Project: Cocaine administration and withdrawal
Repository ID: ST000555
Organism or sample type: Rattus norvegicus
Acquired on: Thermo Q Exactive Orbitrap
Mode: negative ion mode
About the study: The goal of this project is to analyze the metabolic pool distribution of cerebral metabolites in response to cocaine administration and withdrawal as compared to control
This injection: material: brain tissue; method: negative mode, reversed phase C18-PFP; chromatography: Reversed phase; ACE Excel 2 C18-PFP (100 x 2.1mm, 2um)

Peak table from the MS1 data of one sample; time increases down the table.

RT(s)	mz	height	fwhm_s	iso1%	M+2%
93	274.1	3.1e4	2	-	-
93	680.1	2.2e4	2	42	-
93	206.1	1.7e4	2	-	-
93	259.2	1.2e4	2	17	-
93	385.2	1.1e4	2	-	-
93	229.2	9.7e3	2	-	-
93	389.1	8.6e3	3	19	-
93	311.1	8.0e3	2	29	-
93	811.1	4.5e4	2	-	-
93	257.1	2.4e4	2	-	-
93	612.2	1.2e4	1	25	-
93	503.2	9.6e3	2	-	-
93	717.0	8.7e3	2	39	-
93	305.2	8.6e3	2	-	-
93	682.1	6.9e3	4	-	-
93	791.2	6.8e3	3	36	-
93	663.1	6.7e3	1	43	-
93	833.2	6.2e3	4	-	-
93	711.1	6.2e3	2	-	-
94	567.2	2.3e4	2	31	-
94	444.2	1.9e4	1	-	-
94	451.0	1.2e4	2	35	-
94	736.0	1.1e4	2	34	-
94	279.1	8.8e3	2	-	-
94	719.4	6.6e3	4	47	-
94	835.1	2.0e4	2	34	-
94	256.2	1.0e4	4	-	-
94	712.1	9.4e3	1	-	-
94	825.1	7.7e3	3	-	-
94	135.0	4.3e4	2	-	-
94	804.9	4.1e4	2	10	4
94	542.9	3.3e4	1	25	13
94	330.1	2.7e4	2	15	-
94	597.9	2.0e4	2	-	-
94	865.6	1.3e4	1	42	-
94	805.8	1.1e4	2	-	-
94	251.1	6.6e3	2	-	-
94	557.2	6.5e3	3	-	-
95	476.0	2.6e4	2	25	-
95	858.8	1.8e4	3	40	-
